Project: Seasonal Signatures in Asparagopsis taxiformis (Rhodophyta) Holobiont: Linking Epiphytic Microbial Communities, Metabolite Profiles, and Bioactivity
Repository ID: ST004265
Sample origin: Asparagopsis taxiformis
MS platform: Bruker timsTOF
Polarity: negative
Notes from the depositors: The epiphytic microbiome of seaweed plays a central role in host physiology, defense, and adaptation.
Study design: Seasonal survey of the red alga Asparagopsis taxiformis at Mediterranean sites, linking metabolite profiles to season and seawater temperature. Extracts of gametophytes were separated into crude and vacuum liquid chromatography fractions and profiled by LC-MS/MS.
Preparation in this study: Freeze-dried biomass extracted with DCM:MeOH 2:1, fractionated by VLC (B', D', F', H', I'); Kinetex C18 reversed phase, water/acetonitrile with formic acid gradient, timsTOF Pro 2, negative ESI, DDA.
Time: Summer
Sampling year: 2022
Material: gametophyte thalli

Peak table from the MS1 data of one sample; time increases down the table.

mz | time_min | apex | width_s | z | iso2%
734.3106 | 10.24 | 3.7e3 | 9 | - | -
626.2724 | 10.24 | 3.5e3 | 13 | - | -
455.2712 | 10.24 | 1.1e3 | 15 | - | -
136.8919 | 10.27 | 2.9e3 | 76 | - | -
553.3647 | 10.27 | 2.1e3 | 44 | - | -
577.4465 | 10.27 | 1.3e3 | 11 | - | -
199.1707 | 10.30 | 1.4e3 | 19 | - | -
421.1494 | 10.33 | 1.3e3 | 13 | - | -
483.3243 | 10.33 | 1.2e3 | 17 | - | -
467.3742 | 10.37 | 3.0e3 | 8 | - | -
395.3537 | 10.37 | 1.9e3 | 11 | - | -
615.3631 | 10.37 | 1.4e3 | 13 | - | -
351.2035 | 10.40 | 3.9e3 | 129 | - | -
367.3588 | 10.40 | 2.2e3 | 28 | - | -
397.3327 | 10.46 | 3.2e3 | 19 | - | -
678.2786 | 10.46 | 3.1e3 | 13 | - | -
517.2903 | 10.46 | 2.3e3 | 15 | - | -
641.3070 | 10.46 | 1.4e3 | 9 | - | -
549.4233 | 10.46 | 1.3e3 | 43 | - | -
818.3083 | 10.49 | 3.7e3 | 32 | 1 | -
616.4629 | 10.49 | 3.0e3 | 9 | - | -
465.1874 | 10.49 | 1.4e3 | 37 | - | -
589.4863 | 10.52 | 3.2e3 | 9 | - | -
609.3943 | 10.55 | 3.6e3 | 9 | - | -
597.8980 | 10.55 | 2.9e3 | 28 | - | -
611.3858 | 10.55 | 2.7e3 | 30 | 1 | -
671.4935 | 10.55 | 2.1e3 | 7 | - | -
221.1550 | 10.55 | 2.0e3 | 124 | - | -
614.4636 | 10.55 | 1.9e3 | 7 | - | -
662.3267 | 10.59 | 2.7e3 | 9 | - | -
144.9649 | 10.59 | 2.1e3 | 115 | - | -
669.4082 | 10.59 | 1.5e3 | 43 | - | -
571.4947 | 10.59 | 1.4e3 | 9 | - | -
665.4895 | 10.62 | 2.1e3 | 87 | - | -
583.4153 | 10.62 | 1.7e3 | 15 | - | -
622.3137 | 10.62 | 1.4e3 | 7 | - | -
130.9443 | 10.68 | 2.8e3 | 56 | - | -
536.3818 | 10.68 | 1.8e3 | 22 | - | -
834.6766 | 10.68 | 1.2e3 | 15 | - | -
523.3381 | 10.68 | 1.1e3 | 11 | - | -
691.5805 | 10.71 | 3.2e3 | 76 | - | -
497.3405 | 10.71 | 2.1e3 | 11 | - | -
174.8408 | 10.71 | 1.4e3 | 19 | - | -
182.9890 | 10.74 | 4.1e3 | 178 | - | -
536.8225 | 10.74 | 4.1e3 | 9 | 2 | -
615.3635 | 10.74 | 3.2e3 | 13 | - | -
441.3376 | 10.74 | 3.2e3 | 9 | - | -
726.2600 | 10.74 | 3.1e3 | 9 | - | -
561.4383 | 10.74 | 3.0e3 | 49 | - | -
691.2864 | 10.74 | 2.5e3 | 38 | - | -
614.3587 | 10.74 | 2.5e3 | 56 | - | -
214.8352 | 10.74 | 2.4e3 | 178 | - | -
750.3045 | 10.74 | 2.2e3 | 13 | - | -
408.3483 | 10.74 | 2.0e3 | 8 | - | -
503.3745 | 10.74 | 1.9e3 | 8 | - | -
680.2782 | 10.74 | 1.5e3 | 83 | - | -
339.3266 | 10.74 | 1.3e3 | 15 | - | -
633.2875 | 10.74 | 1.3e3 | 22 | - | -
773.4597 | 10.77 | 3.4e3 | 11 | 1 | -
381.2469 | 10.77 | 2.1e3 | 8 | - | -
353.3426 | 10.77 | 1.9e3 | 8 | - | -
196.8429 | 10.80 | 3.8e3 | 24 | - | -
760.6206 | 10.80 | 2.2e3 | 53 | - | -
395.3896 | 10.80 | 1.5e3 | 17 | - | -
433.2629 | 10.80 | 1.4e3 | 28 | - | -
775.4388 | 10.83 | 3.5e3 | 7 | - | -
713.4365 | 10.83 | 3.2e3 | 7 | - | -
198.8400 | 10.83 | 2.5e3 | 26 | - | -
631.4992 | 10.83 | 2.5e3 | 19 | - | -
675.4706 | 10.83 | 2.5e3 | 7 | - | -
732.3293 | 10.83 | 2.2e3 | 22 | - | -
232.9254 | 10.87 | 2.3e3 | 30 | - | -
199.1704 | 10.87 | 1.7e3 | 24 | - | -
581.4342 | 10.87 | 1.3e3 | 17 | - | -
179.0561 | 10.90 | 3.7e3 | 7 | - | -
655.3588 | 10.90 | 3.2e3 | 9 | - | -
743.4496 | 10.90 | 2.3e3 | 11 | - | -
605.4474 | 10.90 | 2.2e3 | 44 | - | -
457.8614 | 10.90 | 1.9e3 | 11 | - | -
363.1854 | 10.90 | 1.9e3 | 98 | - | -
320.9984 | 10.93 | 3.3e3 | 13 | - | -
359.0150 | 10.93 | 3.3e3 | 11 | - | -
746.3467 | 10.93 | 1.8e3 | 21 | - | -
171.1030 | 10.93 | 1.7e3 | 79 | - | -
537.3944 | 10.96 | 4.0e3 | 28 | 1 | 41
721.4999 | 10.96 | 3.5e3 | 27 | 1 | 100
759.6182 | 10.96 | 3.4e3 | 63 | - | -
755.5275 | 10.96 | 3.4e3 | 24 | 1 | 54
485.2717 | 10.96 | 3.3e3 | 52 | - | -
515.2820 | 10.96 | 3.2e3 | 38 | - | -
501.4164 | 10.96 | 3.2e3 | 66 | - | -
443.1421 | 10.96 | 3.0e3 | 57 | - | -
719.4821 | 10.96 | 2.9e3 | 13 | 3 | -
127.0015 | 10.96 | 2.8e3 | 63 | - | -
740.2171 | 10.96 | 2.7e3 | 15 | - | -
738.2198 | 10.96 | 2.7e3 | 11 | - | -
705.0795 | 10.96 | 2.6e3 | 13 | - | -
705.6761 | 10.96 | 2.4e3 | 13 | 3 | -
718.8583 | 10.96 | 2.4e3 | 13 | - | -
704.9745 | 10.96 | 2.4e3 | 15 | 2 | -
705.7847 | 10.96 | 2.3e3 | 11 | - | -
719.8765 | 10.96 | 2.3e3 | 13 | - | -
553.3119 | 10.96 | 2.2e3 | 76 | - | -
720.0291 | 10.96 | 2.2e3 | 9 | - | -
127.0402 | 10.96 | 2.2e3 | 19 | - | -
797.5550 | 10.96 | 2.2e3 | 17 | - | -
618.2808 | 10.96 | 2.1e3 | 15 | - | -
518.3624 | 10.96 | 1.9e3 | 7 | - | -
446.2421 | 10.96 | 1.9e3 | 56 | - | -
747.5449 | 10.96 | 1.9e3 | 42 | - | -
517.2832 | 10.96 | 1.9e3 | 41 | - | -
821.5470 | 10.96 | 1.8e3 | 26 | - | -
705.8753 | 10.96 | 1.8e3 | 11 | - | -
713.4252 | 10.96 | 1.7e3 | 14 | - | -
705.9803 | 10.96 | 1.7e3 | 11 | - | -
343.2678 | 10.96 | 1.7e3 | 63 | - | -
725.4974 | 10.96 | 1.6e3 | 11 | - | -
631.2898 | 10.96 | 1.5e3 | 48 | - | -
749.5422 | 10.96 | 1.4e3 | 28 | - | -
737.4708 | 10.99 | 4.0e3 | 33 | 1 | -
221.0674 | 10.99 | 3.8e3 | 68 | - | -
357.3196 | 10.99 | 3.6e3 | 36 | - | -
121.0296 | 10.99 | 3.6e3 | 20 | - | -
539.3271 | 10.99 | 3.4e3 | 54 | - | -
514.4110 | 10.99 | 3.4e3 | 11 | - | -
299.0452 | 10.99 | 3.3e3 | 69 | - | -
647.3067 | 10.99 | 3.1e3 | 33 | - | -
548.4253 | 10.99 | 3.1e3 | 99 | - | -
419.1519 | 10.99 | 3.1e3 | 94 | - | -
718.5754 | 10.99 | 3.1e3 | 18 | - | -
718.5949 | 10.99 | 3.0e3 | 18 | - | -
172.8432 | 10.99 | 3.0e3 | 71 | - | -
174.0773 | 10.99 | 2.9e3 | 30 | - | -
731.4374 | 10.99 | 2.8e3 | 31 | 1 | 53
718.7928 | 10.99 | 2.7e3 | 11 | 3 | -
718.9601 | 10.99 | 2.6e3 | 15 | - | -
585.3606 | 10.99 | 2.6e3 | 58 | - | -
718.6136 | 10.99 | 2.6e3 | 19 | - | -
719.7132 | 10.99 | 2.6e3 | 15 | 2 | -
718.8288 | 10.99 | 2.6e3 | 13 | - | -
719.1814 | 10.99 | 2.6e3 | 9 | 2 | -
704.8327 | 10.99 | 2.5e3 | 11 | - | -
705.0501 | 10.99 | 2.5e3 | 13 | 1 | -
719.0281 | 10.99 | 2.5e3 | 13 | - | -
141.0173 | 10.99 | 2.5e3 | 49 | - | -
719.1056 | 10.99 | 2.5e3 | 13 | - | -
129.0559 | 10.99 | 2.5e3 | 50 | - | -
704.6646 | 10.99 | 2.4e3 | 11 | 3 | -
718.8940 | 10.99 | 2.4e3 | 9 | - | -
719.0639 | 10.99 | 2.4e3 | 9 | - | -
718.7028 | 10.99 | 2.4e3 | 9 | 2 | -
718.9979 | 10.99 | 2.3e3 | 11 | - | -
704.8681 | 10.99 | 2.3e3 | 9 | 3 | -
704.8020 | 10.99 | 2.2e3 | 13 | 3 | -
555.3101 | 10.99 | 2.1e3 | 74 | - | -
719.9201 | 10.99 | 2.1e3 | 9 | - | -
704.9561 | 10.99 | 2.1e3 | 11 | - | -
719.8471 | 10.99 | 2.1e3 | 7 | - | -
655.5524 | 10.99 | 2.1e3 | 41 | - | -
726.6263 | 10.99 | 2.0e3 | 29 | - | -
170.8452 | 10.99 | 1.9e3 | 41 | - | -
625.3997 | 10.99 | 1.7e3 | 35 | - | -
425.1856 | 10.99 | 1.7e3 | 36 | - | -
665.5354 | 10.99 | 1.6e3 | 64 | - | -
708.6516 | 10.99 | 1.6e3 | 21 | - | -
171.1392 | 10.99 | 1.6e3 | 40 | - | -
487.2685 | 10.99 | 1.4e3 | 46 | - | -
671.3505 | 10.99 | 1.4e3 | 10 | - | -
479.3054 | 11.02 | 3.6e3 | 43 | 1 | 60
765.5567 | 11.02 | 3.5e3 | 22 | 1 | -
776.5542 | 11.02 | 3.5e3 | 11 | - | -
663.5199 | 11.02 | 3.4e3 | 32 | 1 | -
657.3357 | 11.02 | 3.4e3 | 35 | 1 | -
103.0038 | 11.02 | 3.1e3 | 25 | - | -
466.0331 | 11.02 | 3.0e3 | 8 | - | -
845.6370 | 11.02 | 2.9e3 | 32 | 1 | -
717.5736 | 11.02 | 2.4e3 | 39 | - | -
187.8771 | 11.02 | 2.3e3 | 48 | - | -
311.1176 | 11.02 | 2.3e3 | 77 | - | -
645.5133 | 11.02 | 2.3e3 | 51 | - | -
704.7669 | 11.02 | 2.3e3 | 13 | - | -
755.4259 | 11.02 | 2.2e3 | 38 | - | -
411.1701 | 11.02 | 2.1e3 | 81 | - | -
779.5743 | 11.02 | 2.1e3 | 32 | - | -
704.8479 | 11.02 | 2.0e3 | 11 | - | -
531.3726 | 11.02 | 1.9e3 | 70 | - | -
669.6043 | 11.02 | 1.9e3 | 31 | - | -
421.1492 | 11.02 | 1.8e3 | 52 | - | -
773.6334 | 11.02 | 1.7e3 | 31 | - | -
633.2877 | 11.02 | 1.6e3 | 18 | - | -
569.2834 | 11.02 | 1.5e3 | 22 | - | -
637.5057 | 11.02 | 1.4e3 | 15 | - | -
307.1959 | 11.05 | 3.9e3 | 75 | - | -
542.4430 | 11.05 | 3.5e3 | 17 | - | -
735.5276 | 11.05 | 3.0e3 | 54 | 1 | -
580.3054 | 11.05 | 2.6e3 | 7 | - | -
931.3810 | 11.05 | 2.5e3 | 12 | - | -
199.1707 | 11.05 | 2.3e3 | 20 | - | -
680.6202 | 11.05 | 2.2e3 | 29 | - | -
383.1749 | 11.08 | 2.8e3 | 47 | - | -
